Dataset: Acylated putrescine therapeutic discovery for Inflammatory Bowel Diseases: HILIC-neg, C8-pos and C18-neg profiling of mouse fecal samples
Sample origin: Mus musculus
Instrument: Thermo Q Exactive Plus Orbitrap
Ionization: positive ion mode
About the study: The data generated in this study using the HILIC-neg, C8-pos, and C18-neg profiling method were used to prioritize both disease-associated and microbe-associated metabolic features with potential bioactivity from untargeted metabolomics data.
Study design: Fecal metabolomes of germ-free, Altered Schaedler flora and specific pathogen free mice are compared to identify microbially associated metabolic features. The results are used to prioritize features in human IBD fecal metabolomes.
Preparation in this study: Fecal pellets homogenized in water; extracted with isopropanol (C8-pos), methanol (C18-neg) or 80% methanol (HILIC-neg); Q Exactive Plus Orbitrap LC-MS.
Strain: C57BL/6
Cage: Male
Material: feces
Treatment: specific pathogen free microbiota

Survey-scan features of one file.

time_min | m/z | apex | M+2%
8.06 | 611.454 | 8.2e5 | -
8.06 | 716.871 | 6.7e5 | -
8.06 | 669.991 | 4.9e5 | -
8.06 | 542.162 | 2.6e5 | -
8.07 | 600.197 | 1.2e6 | -
8.07 | 793.917 | 9.9e5 | -
8.07 | 541.410 | 5.8e5 | -
8.07 | 669.740 | 5.4e5 | -
8.07 | 1065.287 | 3.5e5 | -
8.07 | 600.448 | 8.6e5 | -
8.07 | 449.375 | 7.3e5 | -
8.07 | 872.300 | 4.1e5 | -
8.07 | 717.206 | 3.3e5 | -
8.07 | 886.976 | 2.5e5 | -
8.08 | 530.403 | 6.1e5 | -
8.08 | 541.661 | 5.5e5 | -
8.08 | 658.734 | 7.1e5 | -
8.08 | 670.242 | 2.6e5 | -
8.08 | 599.946 | 8.7e5 | -
8.08 | 658.483 | 5.8e5 | -
8.08 | 871.966 | 3.2e5 | -
8.09 | 427.393 | 1.4e6 | -
8.09 | 444.420 | 1.3e6 | -
8.09 | 794.251 | 1.2e6 | -
8.09 | 530.654 | 8.1e5 | -
8.09 | 1043.274 | 7.1e5 | -
8.09 | 530.905 | 4.8e5 | -
8.09 | 686.473 | 4.7e5 | -
8.09 | 458.436 | 4.4e5 | -
8.09 | 858.294 | 2.7e5 | -
8.09 | 681.491 | 2.7e5 | -
8.09 | 409.383 | 1.2e6 | -
8.09 | 589.190 | 1.1e6 | -
8.09 | 647.476 | 7.1e5 | -
8.09 | 722.554 | 3.7e5 | -
8.09 | 700.571 | 3.1e5 | -
8.09 | 1064.785 | 2.8e5 | -
8.09 | 887.310 | 2.7e5 | -
8.10 | 589.441 | 1.0e6 | -
8.10 | 658.985 | 6.4e5 | -
8.10 | 857.625 | 6.1e5 | -
8.11 | 958.646 | 1.2e6 | 20
8.11 | 718.583 | 7.0e5 | -
8.11 | 647.978 | 6.9e5 | -
8.11 | 857.959 | 4.3e5 | -
8.11 | 495.308 | 3.2e5 | -
8.11 | 799.533 | 3.2e5 | -
8.11 | 433.404 | 2.9e5 | -
8.11 | 779.241 | 1.3e6 | -
8.11 | 963.602 | 1.3e6 | 18
8.11 | 588.940 | 9.0e5 | -
8.11 | 740.565 | 8.5e5 | -
8.11 | 578.435 | 7.8e5 | -
8.11 | 872.634 | 3.0e5 | -
8.11 | 648.479 | 2.7e5 | -
8.12 | 764.566 | 1.4e6 | -
8.12 | 647.727 | 9.7e5 | -
8.12 | 695.508 | 3.6e5 | -
8.12 | 299.258 | 2.9e5 | -
8.12 | 1044.277 | 2.5e5 | -
8.12 | 578.184 | 1.2e6 | -
8.12 | 412.415 | 9.8e5 | -
8.12 | 636.971 | 9.1e5 | -
8.12 | 524.504 | 8.7e5 | -
8.12 | 457.425 | 2.7e5 | -
8.12 | 765.903 | 2.6e5 | -
8.12 | 594.509 | 2.6e5 | -
8.13 | 765.235 | 1.3e6 | -
8.13 | 634.562 | 1.1e6 | 9
8.13 | 506.493 | 3.8e5 | -
8.13 | 546.486 | 3.4e5 | -
8.13 | 719.586 | 3.0e5 | -
8.13 | 829.277 | 2.5e5 | -
8.13 | 479.407 | 4.3e5 | -
8.13 | 648.229 | 4.1e5 | -
8.13 | 857.290 | 4.1e5 | -
8.13 | 684.000 | 3.5e5 | -
8.13 | 706.263 | 3.5e5 | -
8.13 | 567.679 | 3.2e5 | -
8.14 | 625.714 | 1.3e6 | -
8.14 | 636.721 | 1.0e6 | -
8.14 | 567.177 | 9.4e5 | -
8.14 | 1042.772 | 6.4e5 | -
8.14 | 750.894 | 6.3e5 | -
8.14 | 485.288 | 5.5e5 | -
8.14 | 474.452 | 4.6e5 | -
8.14 | 847.568 | 3.1e5 | -
8.14 | 560.504 | 8.8e5 | -
8.14 | 540.535 | 8.3e5 | -
8.14 | 843.284 | 5.8e5 | -
8.14 | 695.257 | 4.0e5 | -
8.14 | 706.512 | 3.1e5 | -
8.14 | 467.277 | 2.8e5 | -
8.15 | 577.933 | 8.7e5 | -
8.15 | 842.614 | 7.1e5 | -
8.15 | 636.470 | 7.1e5 | -
8.15 | 684.501 | 4.0e5 | -
8.15 | 455.409 | 3.6e5 | -
8.15 | 835.533 | 3.1e5 | -
8.16 | 750.559 | 1.4e6 | -
8.16 | 625.463 | 9.1e5 | -
8.16 | 852.560 | 7.1e5 | 23
8.16 | 575.504 | 6.2e5 | -
8.16 | 554.480 | 5.0e5 | -
8.16 | 843.617 | 4.2e5 | -
8.16 | 472.436 | 2.6e5 | -
8.16 | 566.927 | 8.3e5 | -
8.16 | 626.216 | 5.8e5 | -
8.16 | 736.552 | 3.1e5 | -
8.17 | 813.933 | 8.1e5 | -
8.17 | 827.939 | 6.6e5 | -
8.17 | 615.209 | 5.7e5 | -
8.17 | 828.943 | 4.3e5 | -
8.17 | 257.267 | 5.2e5 | -
8.18 | 677.507 | 1.4e6 | -
8.18 | 735.884 | 1.4e6 | -
8.18 | 684.250 | 5.0e5 | -
8.18 | 751.228 | 2.8e5 | -
8.18 | 615.460 | 2.6e5 | -
8.19 | 614.707 | 1.2e6 | -
8.19 | 673.244 | 6.2e5 | -
8.19 | 463.376 | 4.6e5 | -
8.19 | 672.993 | 4.4e5 | -
8.19 | 813.264 | 8.3e5 | -
8.20 | 706.538 | 1.3e6 | -
8.20 | 672.553 | 9.1e5 | -
8.20 | 556.171 | 8.4e5 | -
8.20 | 556.422 | 5.4e5 | -
8.20 | 718.538 | 4.0e5 | -
8.20 | 891.647 | 3.8e5 | -
8.20 | 762.609 | 3.7e5 | -
8.20 | 433.423 | 1.4e6 | -
8.20 | 603.701 | 1.1e6 | -
8.20 | 799.257 | 1.0e6 | -
8.20 | 614.457 | 8.4e5 | -
8.20 | 430.378 | 7.0e5 | -
8.20 | 484.436 | 4.9e5 | -
8.20 | 352.321 | 4.9e5 | -
8.20 | 490.426 | 4.4e5 | -
8.20 | 673.745 | 3.4e5 | -
8.20 | 1093.806 | 3.2e5 | -
8.20 | 544.509 | 4.7e5 | -
8.20 | 652.551 | 4.4e5 | -
8.21 | 736.218 | 6.9e5 | -
8.21 | 829.780 | 6.7e5 | 23
8.21 | 555.920 | 6.2e5 | -
8.21 | 453.349 | 3.6e5 | -
8.21 | 891.982 | 3.1e5 | -
8.21 | 799.926 | 2.9e5 | -
8.21 | 536.166 | 1.4e6 | 33
8.21 | 562.520 | 1.4e6 | 11
8.21 | 799.592 | 5.7e5 | -
8.22 | 446.436 | 6.6e5 | -
8.22 | 662.739 | 3.6e5 | -
8.22 | 556.672 | 2.6e5 | -
8.22 | 429.409 | 1.2e6 | -
8.22 | 798.588 | 1.0e6 | -
8.22 | 603.450 | 1.0e6 | -
8.22 | 851.761 | 8.9e5 | 23
8.22 | 614.536 | 6.5e5 | -
8.22 | 584.502 | 6.5e5 | -
8.22 | 814.267 | 4.2e5 | -
8.23 | 651.482 | 7.6e5 | -
8.23 | 862.296 | 6.3e5 | -
8.23 | 636.517 | 5.5e5 | -
8.23 | 651.732 | 4.4e5 | -
8.23 | 752.728 | 2.7e5 | -
8.23 | 725.557 | 6.6e5 | -
8.23 | 784.916 | 6.2e5 | -
8.23 | 1071.793 | 5.5e5 | -
8.23 | 673.495 | 4.4e5 | -
8.23 | 545.666 | 4.3e5 | -
8.23 | 726.506 | 3.5e5 | -
8.23 | 876.637 | 3.2e5 | -
8.23 | 785.250 | 3.1e5 | -
8.24 | 661.986 | 5.7e5 | -
8.24 | 780.553 | 5.5e5 | -
8.24 | 592.694 | 1.3e6 | -
8.24 | 651.231 | 1.0e6 | -
8.24 | 545.415 | 7.4e5 | -
8.24 | 721.877 | 4.8e5 | -
8.25 | 784.247 | 1.5e6 | -
8.25 | 592.945 | 8.0e5 | -
8.25 | 662.237 | 7.9e5 | -
8.25 | 862.631 | 4.3e5 | -
8.25 | 848.290 | 3.3e5 | -
8.25 | 862.965 | 2.9e5 | -
8.25 | 469.293 | 2.5e5 | -
8.26 | 582.546 | 9.1e5 | 11
8.26 | 544.913 | 8.0e5 | -
8.26 | 664.624 | 5.8e5 | -
8.26 | 630.509 | 1.5e6 | -
8.26 | 783.913 | 1.2e6 | -
8.26 | 592.444 | 1.1e6 | -
8.26 | 635.465 | 9.2e5 | -
8.26 | 744.554 | 7.9e5 | -
8.26 | 650.980 | 6.9e5 | -
8.26 | 847.955 | 5.5e5 | -
8.26 | 847.287 | 5.1e5 | -
8.26 | 604.528 | 5.0e5 | -
8.26 | 861.962 | 3.9e5 | -
8.26 | 426.393 | 3.1e5 | -
8.26 | 709.767 | 3.1e5 | -
8.27 | 545.164 | 9.7e5 | -
8.27 | 698.761 | 4.0e5 | -
8.27 | 677.533 | 3.1e5 | -
8.27 | 475.307 | 3.1e5 | -
8.27 | 769.238 | 1.2e6 | -
8.27 | 569.382 | 4.7e5 | -
8.27 | 407.320 | 3.2e5 | -
8.27 | 724.570 | 3.1e5 | -
8.27 | 1099.622 | 2.9e5 | -
8.28 | 640.224 | 1.0e6 | -
8.28 | 581.939 | 8.1e5 | -
8.28 | 934.646 | 5.0e5 | -
8.28 | 769.907 | 1.2e6 | -
8.28 | 639.973 | 8.0e5 | -
8.29 | 939.602 | 7.2e5 | 20
8.29 | 810.549 | 6.3e5 | -
8.29 | 640.726 | 4.3e5 | -
8.29 | 833.614 | 3.9e5 | -
8.29 | 770.575 | 3.7e5 | -
8.29 | 935.649 | 3.0e5 | -
8.29 | 698.510 | 2.7e5 | -
8.29 | 570.681 | 9.0e5 | -
8.29 | 847.621 | 6.7e5 | -
8.29 | 451.412 | 4.4e5 | -
8.30 | 512.446 | 5.2e5 | -
8.30 | 629.218 | 1.2e6 | -
8.30 | 581.688 | 1.2e6 | -
8.30 | 628.967 | 8.4e5 | -
8.31 | 770.241 | 6.6e5 | -
8.31 | 549.409 | 3.0e5 | -
8.31 | 581.436 | 1.6e6 | -
8.31 | 550.417 | 8.1e5 | -
8.31 | 570.430 | 7.6e5 | -
8.31 | 566.551 | 4.4e5 | -
8.31 | 896.654 | 2.8e5 | -
8.31 | 682.634 | 2.6e5 | -
8.32 | 556.530 | 1.4e6 | -
8.32 | 629.469 | 8.6e5 | -
8.32 | 832.611 | 6.2e5 | -
8.32 | 618.713 | 5.1e5 | -
8.32 | 687.755 | 4.9e5 | -
8.32 | 676.999 | 4.9e5 | -
8.32 | 578.512 | 1.6e6 | 6
8.32 | 551.424 | 9.0e5 | -
8.32 | 740.522 | 5.1e5 | -
8.32 | 687.503 | 2.7e5 | -
8.33 | 754.563 | 1.5e6 | -
8.33 | 617.960 | 9.2e5 | -
8.33 | 872.540 | 2.5e5 | -
8.33 | 818.270 | 1.2e6 | -
8.33 | 676.748 | 5.6e5 | -
8.33 | 676.497 | 5.1e5 | -
8.33 | 881.644 | 4.0e5 | -
8.33 | 755.900 | 2.7e5 | -
8.33 | 665.533 | 1.3e6 | -
8.33 | 570.932 | 6.5e5 | -
8.33 | 695.507 | 4.3e5 | -
8.34 | 818.605 | 7.3e5 | -
8.34 | 896.320 | 3.1e5 | -
8.34 | 559.675 | 1.2e6 | -
8.34 | 559.424 | 1.0e6 | -
8.34 | 817.936 | 7.6e5 | -
8.34 | 571.183 | 4.3e5 | -
8.34 | 688.005 | 3.9e5 | -
8.36 | 618.211 | 1.3e6 | -
8.36 | 559.926 | 9.0e5 | -
8.36 | 560.176 | 4.6e5 | -
8.36 | 741.225 | 4.1e5 | -
8.36 | 740.890 | 1.0e6 | -
8.36 | 803.260 | 8.8e5 | -
8.36 | 449.154 | 4.7e5 | -
8.36 | 818.939 | 4.5e5 | -
8.36 | 666.243 | 3.9e5 | -
8.36 | 568.494 | 3.6e5 | -
8.36 | 677.249 | 2.9e5 | -
8.37 | 606.954 | 8.4e5 | -
8.37 | 556.473 | 3.8e5 | -
8.37 | 881.978 | 3.2e5 | -
8.37 | 804.263 | 5.0e5 | -
8.37 | 881.310 | 2.9e5 | -
8.37 | 586.518 | 4.2e5 | -
8.37 | 648.578 | 4.0e5 | -
8.37 | 564.536 | 3.5e5 | -
8.37 | 576.475 | 3.2e5 | -
8.37 | 786.574 | 2.8e5 | -
8.38 | 607.205 | 1.1e6 | -
8.38 | 665.741 | 7.4e5 | -
8.38 | 622.538 | 3.1e5 | -
8.39 | 665.992 | 6.8e5 | -
8.39 | 866.634 | 3.8e5 | -
8.39 | 600.556 | 3.3e5 | -
8.39 | 700.489 | 4.2e5 | -
8.40 | 654.735 | 9.0e5 | -
8.40 | 596.449 | 8.1e5 | -
8.40 | 654.484 | 6.5e5 | -
8.40 | 596.198 | 1.2e6 | -
8.40 | 495.308 | 4.0e5 | -
8.40 | 583.452 | 3.4e5 | -
8.41 | 562.521 | 1.3e6 | -
8.41 | 493.422 | 1.1e6 | -
8.41 | 788.585 | 1.0e6 | -
8.41 | 584.501 | 8.8e5 | -
8.41 | 796.593 | 6.9e5 | -
8.41 | 606.543 | 5.8e5 | -
8.41 | 279.232 | 5.4e5 | -
8.41 | 789.588 | 5.0e5 | -
8.41 | 552.431 | 4.6e5 | -
8.41 | 727.572 | 3.1e5 | -
8.41 | 553.439 | 2.9e5 | -
8.41 | 692.523 | 2.7e5 | -
8.41 | 867.637 | 2.6e5 | -
8.41 | 654.986 | 7.1e5 | -
8.41 | 584.561 | 4.6e5 | -
8.41 | 867.303 | 4.3e5 | -
8.41 | 471.441 | 3.2e5 | -
8.41 | 789.922 | 2.6e5 | -
8.41 | 643.477 | 9.3e5 | -
8.42 | 585.443 | 7.8e5 | -
8.42 | 488.467 | 4.9e5 | -
8.42 | 595.947 | 9.5e5 | -
8.42 | 633.223 | 5.7e5 | -
8.42 | 965.618 | 2.9e5 | -
8.42 | 702.766 | 2.6e5 | -
8.43 | 851.959 | 5.4e5 | -
8.43 | 585.693 | 5.3e5 | -
8.43 | 789.254 | 1.1e6 | -
8.43 | 852.962 | 3.3e5 | -
8.44 | 774.579 | 1.2e6 | -
8.44 | 643.728 | 1.0e6 | -
8.44 | 774.913 | 6.2e5 | -
8.44 | 720.555 | 4.6e5 | -
8.44 | 691.258 | 4.6e5 | -
8.44 | 546.488 | 4.3e5 | -
8.44 | 739.533 | 3.2e5 | -
8.44 | 1070.168 | 3.1e5 | -
8.44 | 713.020 | 2.6e5 | -
8.44 | 773.910 | 1.4e6 | -
8.44 | 511.355 | 1.0e6 | -
8.44 | 584.941 | 8.9e5 | -
8.44 | 962.818 | 6.2e5 | 34
8.44 | 837.283 | 5.8e5 | -
8.44 | 691.509 | 5.4e5 | -
8.44 | 702.265 | 4.4e5 | -
8.44 | 518.457 | 3.5e5 | -
8.44 | 714.115 | 2.9e5 | -
8.44 | 775.247 | 2.8e5 | -
8.44 | 702.014 | 2.7e5 | -
8.45 | 632.471 | 8.9e5 | -
8.45 | 852.628 | 5.7e5 | -
8.45 | 810.733 | 4.0e5 | -
8.45 | 569.929 | 3.0e5 | -
8.45 | 822.942 | 9.7e5 | -
8.45 | 574.687 | 5.9e5 | -
8.45 | 572.504 | 3.7e5 | -
8.45 | 691.760 | 3.2e5 | -
8.45 | 713.447 | 3.1e5 | -
8.45 | 708.463 | 3.0e5 | -
8.45 | 901.326 | 2.8e5 | -
8.45 | 602.513 | 2.6e5 | -
8.45 | 585.192 | 1.1e6 | -
8.45 | 574.436 | 9.0e5 | -
8.45 | 691.007 | 3.7e5 | -
8.46 | 549.449 | 3.6e5 | -
8.46 | 632.722 | 1.1e6 | -
8.46 | 669.747 | 3.9e5 | -
8.46 | 915.667 | 2.9e5 | -
8.47 | 806.569 | 1.2e6 | -
8.47 | 621.715 | 1.1e6 | -
8.47 | 512.504 | 5.7e5 | -
8.47 | 713.780 | 5.3e5 | -
8.47 | 473.438 | 5.3e5 | -
8.47 | 618.507 | 4.9e5 | -
8.47 | 552.499 | 3.0e5 | -
8.47 | 1069.667 | 2.7e5 | -
8.47 | 621.966 | 9.6e5 | -
8.47 | 680.252 | 6.3e5 | -
8.48 | 823.276 | 8.6e5 | -
8.48 | 669.496 | 6.4e5 | -
8.48 | 536.504 | 3.2e5 | -
8.48 | 495.477 | 2.9e5 | -
8.49 | 760.237 | 9.6e5 | -
8.49 | 822.608 | 7.0e5 | -
8.49 | 463.451 | 3.5e5 | -
8.49 | 546.455 | 3.1e5 | -
8.49 | 574.185 | 1.6e6 | -
8.49 | 537.395 | 8.6e5 | -
8.49 | 515.413 | 4.9e5 | -
8.49 | 824.565 | 4.1e5 | -
8.49 | 503.444 | 2.6e5 | -
8.49 | 807.932 | 8.3e5 | -
8.49 | 621.464 | 8.2e5 | -
8.49 | 686.593 | 6.9e5 | -
8.49 | 611.462 | 2.7e5 | -
8.50 | 532.439 | 1.3e6 | -
8.50 | 573.934 | 1.1e6 | -
8.50 | 395.367 | 4.3e5 | -
8.50 | 808.604 | 7.9e5 | -
